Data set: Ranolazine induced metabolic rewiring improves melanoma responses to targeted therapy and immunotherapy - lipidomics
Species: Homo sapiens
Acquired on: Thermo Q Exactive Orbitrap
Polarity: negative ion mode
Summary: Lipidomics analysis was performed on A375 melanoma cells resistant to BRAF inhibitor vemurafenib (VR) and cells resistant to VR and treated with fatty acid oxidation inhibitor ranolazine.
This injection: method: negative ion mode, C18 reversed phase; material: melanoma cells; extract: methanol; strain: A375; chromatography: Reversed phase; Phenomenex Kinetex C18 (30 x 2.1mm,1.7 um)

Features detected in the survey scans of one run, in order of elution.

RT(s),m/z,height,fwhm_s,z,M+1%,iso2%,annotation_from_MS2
193,720.4982,1.1e6,7,1,54,-,
193,399.0973,9.9e5,9,1,32,17,
193,501.4166,9.8e5,5,-,-,-,
193,534.4092,6.0e5,22,1,25,-,
193,1466.9096,4.4e5,6,1,83,35,
193,353.3428,3.2e5,6,-,-,-,
193,568.4950,2.8e5,4,-,-,-,
193,813.9773,2.7e5,7,2,80,-,
193,916.6061,2.7e5,5,1,59,-,
193,878.5915,2.7e5,10,1,57,-,
193,762.9613,2.2e5,7,2,94,-,
194,764.5220,1.2e7,6,1,47,-,
194,830.5924,4.7e6,7,1,51,-,PC 35:2; C43H82NO8P [M+CH3COO]-
194,789.6128,2.6e6,8,1,43,10,
194,892.6077,2.2e6,10,1,61,-,
194,1263.8306,1.1e6,5,1,77,-,
194,854.5908,6.8e5,8,1,61,-,
194,948.6640,4.3e5,5,1,57,-,
194,708.4980,3.4e5,5,-,-,-,
194,888.6409,3.2e5,4,1,40,-,
194,594.5104,2.1e5,7,-,-,-,
195,792.5770,1.7e7,5,1,46,14,
195,746.5137,1.1e7,6,-,-,-,
195,740.5242,4.5e6,7,1,51,-,PE 36:3; C41H76NO8P [M-H]-
195,824.5818,1.3e6,5,1,60,-,
195,850.5973,9.8e5,10,1,68,-,C48H85NO9P-
195,826.5962,7.7e5,8,1,40,-,
195,702.5085,7.4e5,5,1,39,-,
195,776.5200,5.4e5,5,1,57,-,
195,672.4979,5.2e5,5,-,-,-,
195,734.5120,4.5e5,5,1,50,-,
195,880.6068,3.9e5,9,1,70,-,
195,795.5500,3.5e5,7,1,65,-,
195,409.4052,2.9e5,8,-,-,-,
196,818.5922,4.3e7,8,1,49,-,
196,722.5135,1.9e7,5,1,45,12,
196,772.5292,4.6e6,5,1,50,-,C45H76NO7P [M-H]-
196,728.5243,1.8e6,5,1,48,-,PE 35:2; C40H76NO8P [M-H]-
196,752.5237,1.5e6,5,1,44,24,PE 37:4; C42H76NO8P [M-H]-
196,698.5135,8.9e5,5,1,49,-,
196,821.5669,6.8e5,9,1,60,-,
196,778.5363,6.0e5,4,-,-,-,
196,690.5084,6.0e5,5,1,42,-,
196,165.0399,5.8e5,17,-,-,-,
196,856.6069,5.5e5,9,1,46,-,
196,1482.0914,4.9e5,4,1,71,41,
196,149.0085,3.2e5,20,-,-,-,
196,876.6132,2.8e5,10,-,-,-,
196,297.0472,2.2e5,26,-,-,-,
197,844.6076,1.9e7,8,1,52,-,C44H84NO8P [M+CH3COO]-
197,748.5287,1.9e7,5,1,47,-,
197,716.5241,9.8e6,5,1,47,-,PE 34:1; C39H76NO8P [M-H]-
197,790.5355,6.6e6,7,1,49,-,
197,868.6074,5.1e6,9,1,58,-,C48H87NO10P-
197,806.5917,2.6e6,9,1,43,10,
197,894.6230,2.3e6,7,1,52,-,
197,760.5298,1.4e6,7,1,48,-,
197,251.0595,8.5e5,9,-,-,-,
197,367.3581,7.7e5,5,-,-,-,
197,786.6105,5.0e5,4,1,33,-,
197,847.5814,4.0e5,4,-,-,-,
197,423.4210,2.4e5,10,-,-,-,
197,621.5828,2.4e5,9,-,-,-,
197,1477.1056,2.1e5,7,1,58,-,
199,766.5396,3.4e7,7,1,47,13,
199,742.5399,1.9e7,8,1,47,-,
199,792.5525,4.8e6,8,1,47,13,PE 40:5; C45H80NO8P [M-H]-
199,832.6079,3.7e6,9,1,50,-,
199,596.5263,2.8e6,4,1,36,-,
199,736.5294,2.5e6,8,1,54,12,
199,599.5009,1.3e6,4,1,39,-,
199,778.5969,1.1e6,4,1,44,-,C40H82NO7P [M+CH3COO]-
199,536.5047,5.6e5,4,1,39,-,C34H66NO3-
199,777.5859,5.0e5,4,-,-,-,
199,591.5726,4.5e5,9,1,44,-,
199,572.4822,3.6e5,4,-,-,-,
199,686.5130,2.9e5,5,-,-,-,
199,882.6210,2.5e5,8,-,-,-,
199,228.1602,2.5e5,17,-,-,-,
199,712.5287,2.3e5,8,1,34,-,
199,582.5101,2.3e5,8,-,-,-,
199,829.5351,2.0e5,8,-,-,-,
199,704.5223,1.9e5,10,-,-,-,
199,867.6590,1.9e5,4,-,-,-,
200,730.5401,2.7e6,7,1,50,10,
200,804.6134,1.7e6,7,1,48,-,
200,762.5442,1.5e6,7,1,51,-,
200,674.5135,1.4e6,7,1,35,-,
200,858.6234,9.2e5,8,1,49,-,
200,802.5981,7.5e5,7,1,51,-,
200,1002.7105,1.9e5,4,-,-,-,
200,820.6069,1.4e7,7,1,42,12,
200,774.5445,8.0e6,7,1,52,-,
200,700.5293,5.1e6,6,1,43,-,
200,533.4066,1.6e6,22,-,-,-,
200,896.6378,1.1e6,9,1,41,-,
200,852.6127,1.0e6,10,1,50,-,
200,756.5554,8.8e5,7,1,44,-,
200,780.5551,5.5e5,6,1,51,-,
200,817.6428,4.4e5,4,-,-,-,
200,622.5418,3.4e5,4,-,-,-,
200,823.5795,3.0e5,11,-,-,-,
200,1335.8528,2.6e5,6,1,65,-,
200,828.6124,2.5e5,9,-,-,-,
200,1028.7265,2.3e5,7,-,-,-,
202,750.5446,1.5e7,7,1,46,13,C43H78NO7P [M-H]-
202,846.6228,9.9e6,7,1,46,15,
202,595.5424,8.6e6,5,1,36,8,
202,776.5587,7.6e6,7,1,45,-,C45H80NO7P [M-H]-
202,598.5168,1.9e6,5,1,32,-,
202,726.5452,1.7e6,7,1,43,-,C41H77NO7P-
202,718.5363,1.6e6,12,1,39,13,
202,869.6766,1.6e6,6,1,52,-,
202,843.6600,7.6e5,6,1,38,-,
202,619.5527,4.0e5,4,-,-,-,
202,922.6545,3.9e5,9,1,60,-,
202,535.5205,3.8e5,5,-,-,-,
202,878.6287,3.5e5,10,1,46,-,
202,1166.7791,3.4e5,8,-,-,-,
202,695.5038,3.0e5,5,-,-,-,
202,571.4981,2.8e5,5,-,-,-,
202,849.5962,2.6e5,10,-,-,-,
202,610.5418,2.2e5,6,-,-,-,
203,744.5554,1.5e7,8,1,46,12,
203,795.5764,1.5e6,8,-,-,-,
203,872.6385,1.4e6,7,1,53,-,C48H91NO10P-
203,1192.7950,7.1e5,8,1,76,-,
203,834.6198,6.5e5,12,1,49,-,
203,764.5595,6.5e5,7,1,42,-,
203,714.5451,5.4e5,7,1,41,-,
203,688.5282,2.8e5,5,-,-,-,
203,1132.7734,2.3e5,6,1,64,-,
203,663.6305,2.2e5,8,1,54,-,
203,451.4524,2.2e5,9,-,-,-,
203,593.3731,1.9e5,20,1,44,-,
204,1030.7423,2.4e6,7,1,59,-,
204,970.7206,1.4e6,7,1,61,-,
204,770.5711,1.3e6,8,1,47,-,C43H82NO8P [M-H]-
204,1004.7267,1.3e6,8,1,66,16,
204,624.5577,1.1e6,5,1,40,-,
204,944.7049,9.0e5,6,1,52,-,
204,857.6780,8.7e5,9,1,46,-,
204,758.5716,4.8e5,8,-,-,-,
204,860.6390,4.4e5,6,1,47,-,
204,866.6730,3.8e5,6,-,-,-,
204,633.6199,3.8e5,7,-,-,-,
204,625.5057,3.5e5,7,-,-,-,
204,898.6513,3.4e5,7,1,55,-,
204,830.6291,3.2e5,7,1,34,-,
204,465.4678,2.4e5,9,-,-,-,
204,880.6456,2.3e5,8,-,-,-,
204,1337.8666,2.2e5,9,1,55,-,
204,676.5235,2.1e5,8,-,-,-,
205,778.5743,2.8e6,7,1,51,13,
205,702.5437,1.5e6,7,-,-,-,
205,806.6277,4.0e5,5,-,-,-,
205,924.6712,3.1e5,6,1,52,-,
206,871.6935,5.4e6,6,1,55,-,
206,845.6776,2.1e6,9,1,53,-,
206,728.5602,1.5e6,7,1,49,-,C41H80NO7P [M-H]-
206,1194.8098,8.6e5,6,1,75,28,
206,651.5213,5.5e5,5,1,37,-,
206,849.6415,4.3e5,6,-,-,-,
206,1134.7869,2.8e5,7,1,52,-,
206,797.6521,2.1e5,3,-,-,-,
207,623.5740,5.8e6,3,1,41,-,
207,868.6895,2.8e6,5,1,55,-,
207,842.6736,1.9e6,4,1,50,-,
207,626.5483,1.5e6,4,-,-,-,
207,772.5866,7.8e5,5,1,45,-,
207,874.6606,6.0e5,5,1,62,-,
207,1018.7418,4.2e5,7,1,64,-,
207,677.5369,3.3e5,5,1,50,-,
207,854.6739,3.2e5,6,1,58,-,
207,900.6709,2.4e5,3,1,57,-,
207,958.7207,2.2e5,5,1,61,-,
207,639.5218,2.0e5,4,-,-,-,
208,798.6029,6.5e5,7,1,56,-,C45H86NO8P [M-H]-
208,808.6674,4.7e5,4,1,67,-,
208,845.6476,4.5e5,3,-,-,-,
208,729.5908,4.5e5,3,-,-,-,
208,844.6453,3.2e5,3,-,-,-,
208,885.7106,2.6e5,6,1,54,-,
209,1032.7576,2.6e6,4,1,57,22,
209,627.5214,2.4e6,3,1,42,9,
209,972.7357,1.4e6,4,1,63,21,
209,859.6944,6.8e5,6,1,47,-,
209,1395.9355,2.9e5,4,1,83,-,
209,824.6186,2.3e5,4,1,49,-,
209,1008.7110,2.2e5,4,1,52,38,
209,493.4996,2.1e5,11,-,-,-,
209,653.5372,1.5e6,4,1,45,-,
209,856.6898,7.5e5,5,-,-,-,
209,730.5749,6.3e5,4,1,43,-,
209,1421.9506,4.7e5,4,1,91,-,
209,675.6669,3.0e5,8,1,48,-,
209,832.6458,2.4e5,3,-,-,-,
209,652.5888,2.2e5,2,-,-,-,
210,703.5523,2.0e6,4,1,47,13,
210,679.5527,1.0e6,3,1,40,-,
210,678.6051,5.1e5,6,1,45,-,
210,707.5956,4.8e5,3,1,45,-,
210,1447.9656,4.2e5,5,1,73,-,
210,756.5920,3.9e5,3,1,37,-,
210,681.5825,2.4e5,3,-,-,-,
210,1371.9341,2.2e5,4,1,81,-,
210,834.6604,2.0e5,4,-,-,-,
210,882.7051,1.9e5,3,1,66,-,
210,873.7096,2.8e6,5,1,49,16,
210,1423.9659,1.4e6,5,1,78,-,
210,704.6208,1.3e6,5,1,53,-,
210,1397.9496,7.6e5,5,1,76,-,
210,876.6794,2.8e5,6,1,46,-,
211,810.6830,5.6e5,5,1,46,15,
212,870.7054,3.3e6,5,-,-,-,
212,1449.9813,1.1e6,6,1,84,-,
212,1399.9644,9.2e5,5,1,78,-,
212,651.6057,8.2e5,4,1,39,-,
212,800.6184,6.6e5,5,1,49,-,
212,692.6209,5.9e5,6,1,47,-,
212,826.6341,4.3e5,5,1,49,-,
212,1437.9814,3.4e5,5,1,91,-,
212,1373.9488,3.4e5,5,1,90,-,
212,1411.9659,2.5e5,6,1,89,-,
213,655.5526,1.1e7,4,1,44,11,
213,1451.9963,2.6e6,5,1,86,66,
213,1425.9805,2.2e6,6,1,83,-,
213,641.5371,4.2e5,5,1,37,-,
213,1413.9799,4.1e5,5,1,84,-,
213,631.5085,3.1e5,4,-,-,-,
213,1475.9960,3.1e5,6,1,81,-,
213,1387.9646,2.8e5,5,1,71,-,
213,620.5980,2.2e5,4,-,-,-,
214,706.6362,4.1e6,4,1,48,-,
214,1375.9657,1.8e6,4,1,83,-,
214,680.6205,1.5e6,5,1,40,11,
214,709.6110,8.7e5,4,1,47,-,
214,681.5680,7.2e5,4,1,32,-,
214,646.6141,5.8e5,4,1,42,-,
214,1439.9961,4.6e5,4,1,80,95,
214,1349.9490,4.3e5,5,1,74,27,
214,682.5922,2.6e5,4,-,-,-,
214,1401.9808,2.6e6,4,1,86,-,
214,690.6411,5.3e5,4,1,39,-,
214,664.6261,2.3e5,4,-,-,-,
215,1389.9810,9.3e5,5,1,81,44,
215,1415.9970,8.7e5,4,1,77,-,
215,694.6366,7.3e5,5,1,43,12,
215,828.6496,4.7e5,5,1,55,15,
215,720.6520,3.1e5,5,1,46,-,
215,535.5463,2.1e5,8,1,40,-,
216,1403.9963,1.1e7,4,1,85,38,
216,1377.9774,1.1e6,6,1,66,30,
216,156.0035,3.7e5,3,-,-,-,
216,617.4829,3.0e5,19,1,49,-,
216,717.7135,2.4e5,7,1,55,28,
216,549.5619,2.2e5,6,-,-,-,
216,683.5836,1.1e7,3,1,43,11,
216,1430.0125,9.1e6,4,1,83,-,
216,1456.0273,2.3e6,4,1,82,-,
216,701.4949,5.1e5,4,2,85,-,
216,714.5029,5.1e5,4,2,73,-,
216,669.5680,3.2e5,3,1,47,-,
216,156.1150,3.2e5,3,-,-,-,
216,158.8942,3.0e5,3,-,-,-,
216,1480.0249,2.5e5,6,1,70,49,
216,159.0057,2.5e5,3,-,-,-,
217,708.6516,4.1e6,4,1,48,15,
217,1418.0118,1.2e6,4,1,81,38,
217,711.6248,6.8e5,6,1,40,12,
217,648.6294,5.2e5,4,1,55,-,
217,659.5401,2.7e5,4,1,49,33,
217,1392.9957,1.9e5,5,-,-,-,
217,1444.0272,6.0e5,4,1,72,-,
217,734.6678,2.5e5,3,1,49,-,
217,759.7606,2.4e5,5,1,50,23,
218,1432.0246,5.6e6,5,1,70,29,
218,1458.0411,1.8e6,4,1,81,-,
218,692.6567,6.4e5,3,1,50,-,
218,701.5953,5.4e5,16,1,53,18,
218,715.5087,2.7e5,5,2,82,-,
218,722.6676,2.1e5,4,1,45,-,
219,1446.0402,3.3e5,5,1,68,34,
219,577.5935,1.9e5,5,1,43,-,
222,863.6943,4.1e5,3,1,64,20,
226,862.6872,2.7e5,3,-,-,-,
229,166.0867,4.5e5,46,1,9,-,
229,140.0708,2.0e5,45,-,-,-,
231,435.2032,4.4e5,64,1,27,-,
232,941.7373,2.2e5,4,1,84,-,
232,967.7499,1.9e5,5,-,-,-,
236,146.9652,4.9e5,13,-,-,-,
236,213.1494,2.8e5,136,-,-,-,
236,245.1033,2.7e5,59,-,-,-,
236,273.1350,2.6e5,68,-,-,-,
236,271.1193,2.0e5,73,-,-,-,
237,173.0450,3.6e5,58,-,-,-,
237,305.1979,3.6e5,108,-,-,-,
237,390.3133,3.4e5,59,-,-,-,
237,215.0924,3.1e5,65,-,-,-,
237,265.1486,2.8e5,71,1,17,-,
237,325.1850,2.7e5,61,1,20,-,
237,311.1694,2.7e5,61,1,19,45,
237,184.0975,2.4e5,73,-,-,-,
237,241.1084,2.2e5,76,-,-,-,
237,329.1613,2.0e5,86,-,-,-,
237,317.1611,2.0e5,97,-,-,-,
237,230.1398,3.5e5,60,-,-,-,
241,154.0866,2.2e5,45,-,-,-,
256,158.9747,1.1e6,3,-,-,-,
261,158.9747,1.7e6,5,-,-,-,
261,818.5935,4.0e5,4,1,46,26,
261,766.5414,2.8e5,4,1,47,15,
261,197.8076,2.4e5,28,-,-,-,
274,287.9949,2.1e5,65,-,-,-,
283,243.8995,5.1e5,3,-,-,-,
283,245.8950,2.0e5,3,-,-,-,
284,217.0029,8.5e5,3,1,7,-,
284,234.9759,5.4e5,4,1,6,39,
284,231.0874,2.3e5,10,1,10,-,
285,158.9747,1.2e6,3,-,-,-,
291,389.2913,1.5e6,9,1,24,3,
291,417.3225,1.3e6,10,1,26,4,
